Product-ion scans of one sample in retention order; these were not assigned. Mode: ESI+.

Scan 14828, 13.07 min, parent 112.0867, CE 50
{48.0188, 19}
{70.0651, 100}
{95.0604, 70}
{112.0868, 72}

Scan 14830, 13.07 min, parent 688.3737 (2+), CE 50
{175.4388, 10}
{228.3941, 13}
{228.4255, 100}
{404.0416, 12}
{487.1842, 11}
{518.0239, 11}
{702.2437, 11}
{807.8411, 12}
{941.9586, 11}

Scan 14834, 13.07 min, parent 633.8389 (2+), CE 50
{228.3809, 32}
{228.4279, 100}
{228.4874, 21}

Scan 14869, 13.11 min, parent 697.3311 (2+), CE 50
{171.0755, 27}
{228.4058, 100}
{228.4368, 39}
{243.0943, 22}
{414.6942, 19}

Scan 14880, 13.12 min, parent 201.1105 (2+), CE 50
{56.2614, 5}
{60.0553, 7}
{70.0650, 100}
{84.0444, 13}
{84.0809, 5}
{85.5091, 5}
{116.0708, 6}
{175.1193, 10}
{224.6633, 5}
{228.4177, 66}
{304.1623, 5}
{365.7823, 5}

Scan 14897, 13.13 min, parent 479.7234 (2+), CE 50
{149.6194, 13}
{163.8363, 13}
{181.4134, 13}
{215.1497, 12}
{228.4172, 100}
{254.2202, 14}
{274.6503, 14}
{340.1487, 13}
{375.9556, 14}
{795.4566, 14}
{814.6573, 15}

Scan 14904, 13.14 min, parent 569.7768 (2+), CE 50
{128.1053, 18}
{129.1012, 17}
{143.0815, 18}
{155.0812, 16}
{228.3727, 27}
{228.4242, 100}
{228.4888, 21}
{254.1256, 19}
{353.6236, 18}
{628.2692, 24}
{765.0026, 21}
{800.4092, 19}

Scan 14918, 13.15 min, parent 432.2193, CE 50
{53.9285, 28}
{70.0650, 100}
{84.0441, 44}
{84.0807, 79}
{129.1031, 31}
{175.1188, 29}
{191.9455, 29}

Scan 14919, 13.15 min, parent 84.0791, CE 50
{56.0493, 26}
{60.9982, 3}
{66.9137, 3}
{84.0806, 100}

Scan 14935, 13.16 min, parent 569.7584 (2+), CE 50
{140.9134, 20}
{228.3975, 28}
{228.4284, 100}
{266.8185, 17}
{956.6733, 16}
{1050.5874, 18}

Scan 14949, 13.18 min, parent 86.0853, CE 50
{41.0384, 28}
{69.0698, 100}

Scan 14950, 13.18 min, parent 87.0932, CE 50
{41.0384, 14}
{42.0418, 21}
{70.0731, 100}

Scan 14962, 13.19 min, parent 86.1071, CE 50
{41.0384, 29}
{69.0698, 100}

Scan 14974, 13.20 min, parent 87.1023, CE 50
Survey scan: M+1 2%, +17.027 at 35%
{41.0385, 1}
{42.0418, 1}
{70.0731, 5}
{87.0996, 100}

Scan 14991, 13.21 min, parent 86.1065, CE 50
{41.0385, 26}
{69.0697, 100}

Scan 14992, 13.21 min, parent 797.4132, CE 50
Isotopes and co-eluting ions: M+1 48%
{84.0806, 55}
{127.0862, 38}
{151.0870, 48}
{187.1086, 38}
{327.3525, 28}
{357.1766, 44}
{454.2286, 100}
{499.5047, 30}

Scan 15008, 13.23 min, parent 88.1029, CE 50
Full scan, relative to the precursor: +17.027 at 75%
{71.0764, 5}
{88.1029, 100}

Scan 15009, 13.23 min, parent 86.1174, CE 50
{41.0385, 26}
{69.0698, 100}

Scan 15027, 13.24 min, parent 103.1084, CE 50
{69.0698, 7}
{86.0963, 100}

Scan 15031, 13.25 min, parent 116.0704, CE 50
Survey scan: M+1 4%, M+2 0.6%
{70.0650, 100}
{116.0704, 19}

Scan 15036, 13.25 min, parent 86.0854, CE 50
{41.0384, 28}
{69.0698, 100}

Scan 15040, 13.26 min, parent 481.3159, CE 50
{58.0650, 26}
{89.1998, 17}
{150.7515, 17}
{154.4321, 15}
{162.4662, 14}
{225.1265, 16}
{228.4025, 100}
{228.4353, 60}
{445.3440, 16}

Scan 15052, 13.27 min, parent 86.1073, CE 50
{41.0385, 25}
{69.0698, 100}

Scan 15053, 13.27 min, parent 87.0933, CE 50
{41.0385, 14}
{42.0418, 23}
{70.0730, 100}

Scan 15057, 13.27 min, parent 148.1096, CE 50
{84.0806, 32}
{85.0839, 100}
{131.0896, 21}

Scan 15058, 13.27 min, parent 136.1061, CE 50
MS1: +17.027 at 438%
{89.0974, 100}
{136.1062, 23}

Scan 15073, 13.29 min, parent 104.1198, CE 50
{56.0494, 43}
{58.0651, 3}
{61.0105, 22}
{70.0730, 8}
{86.0963, 5}
{87.0996, 100}

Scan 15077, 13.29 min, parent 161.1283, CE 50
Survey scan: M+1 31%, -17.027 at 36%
{72.0808, 100}
{84.0804, 43}
{121.9428, 20}
{128.0265, 22}

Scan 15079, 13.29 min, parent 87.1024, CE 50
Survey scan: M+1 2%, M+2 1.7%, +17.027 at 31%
{41.0385, 1}
{42.0418, 1}
{70.0730, 4}
{87.0995, 100}

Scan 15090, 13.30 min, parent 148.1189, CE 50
{84.0806, 30}
{85.0839, 100}
{131.0897, 21}

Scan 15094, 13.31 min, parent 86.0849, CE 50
{41.0385, 19}
{69.0697, 100}

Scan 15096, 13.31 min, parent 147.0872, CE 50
{84.0806, 100}
{130.0860, 18}

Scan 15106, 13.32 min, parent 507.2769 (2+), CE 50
{115.0870, 21}
{143.0815, 21}
{143.1183, 37}
{151.8147, 16}
{155.2992, 15}
{189.4596, 16}
{228.4074, 100}
{263.5950, 16}
{271.4435, 17}
{275.1285, 17}
{328.6723, 15}
{413.7125, 27}
{507.2789, 53}
{826.4139, 24}

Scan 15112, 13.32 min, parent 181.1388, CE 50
{61.0588, 30}
{70.0651, 26}
{74.0785, 100}
{121.0878, 12}

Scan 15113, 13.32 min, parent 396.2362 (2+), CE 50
{84.0806, 100}
{128.8072, 10}
{145.3467, 10}
{161.4044, 9}
{225.4451, 9}
{228.4178, 56}
{236.7682, 10}
{293.8335, 10}
{315.9687, 12}
{416.6544, 11}
{588.9449, 10}

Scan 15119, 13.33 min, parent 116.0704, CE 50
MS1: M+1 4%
{70.0650, 100}
{116.0705, 19}

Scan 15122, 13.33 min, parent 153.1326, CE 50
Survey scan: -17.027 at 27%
{89.0974, 100}
{136.1063, 15}

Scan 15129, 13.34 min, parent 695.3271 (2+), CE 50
{175.1183, 10}
{228.4102, 100}
{582.3009, 11}
{695.3287, 31}

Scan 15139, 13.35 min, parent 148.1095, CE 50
{84.0806, 31}
{85.0839, 100}
{131.0896, 21}

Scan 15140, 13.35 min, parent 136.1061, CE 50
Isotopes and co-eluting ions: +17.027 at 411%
{89.0974, 100}
{136.1062, 20}

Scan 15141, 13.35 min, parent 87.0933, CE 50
{41.0384, 13}
{42.0418, 24}
{70.0731, 100}

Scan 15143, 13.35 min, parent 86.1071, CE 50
{41.0384, 20}
{69.0698, 100}

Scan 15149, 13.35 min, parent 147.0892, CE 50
{84.0806, 100}
{130.0860, 15}

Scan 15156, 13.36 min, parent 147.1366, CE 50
{84.0806, 100}
{130.0861, 16}

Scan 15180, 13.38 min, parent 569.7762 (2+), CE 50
{134.9393, 33}
{147.1121, 33}
{210.5540, 35}
{228.4252, 100}
{243.0290, 29}
{376.0369, 37}
{932.7978, 35}
{954.2676, 35}
{968.8296, 41}

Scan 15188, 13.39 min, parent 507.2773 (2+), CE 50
{112.0878, 15}
{115.0876, 16}
{133.8161, 14}
{143.0814, 31}
{143.1181, 98}
{171.0766, 21}
{228.4237, 100}
{272.6715, 18}
{413.7137, 40}
{414.2084, 13}
{422.2239, 24}
{507.2778, 98}
{713.3600, 24}
{826.4188, 47}

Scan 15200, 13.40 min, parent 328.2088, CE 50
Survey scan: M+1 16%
{70.0650, 100}
{135.9950, 9}
{215.7797, 10}
{328.2073, 14}

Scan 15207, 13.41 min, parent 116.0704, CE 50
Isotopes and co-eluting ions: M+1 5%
{70.0650, 100}
{116.0705, 19}

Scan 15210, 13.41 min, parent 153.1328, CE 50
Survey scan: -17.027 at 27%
{89.0974, 100}
{136.1062, 15}

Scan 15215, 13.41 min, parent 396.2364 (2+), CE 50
{84.0446, 13}
{84.0807, 100}
{90.8491, 10}
{120.0810, 16}
{130.0874, 9}
{132.9698, 9}
{228.4078, 63}
{228.4388, 25}
{239.2797, 10}
{388.1842, 12}

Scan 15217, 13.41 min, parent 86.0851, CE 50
{41.0385, 27}
{44.0493, 14}
{69.0697, 100}

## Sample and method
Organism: Escherichia coli
MS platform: Thermo Orbitrap Exploris 240
This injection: time: 4 h; strain: clinical isolate; material: culture supernatant; treatment: untreated growth control
Study: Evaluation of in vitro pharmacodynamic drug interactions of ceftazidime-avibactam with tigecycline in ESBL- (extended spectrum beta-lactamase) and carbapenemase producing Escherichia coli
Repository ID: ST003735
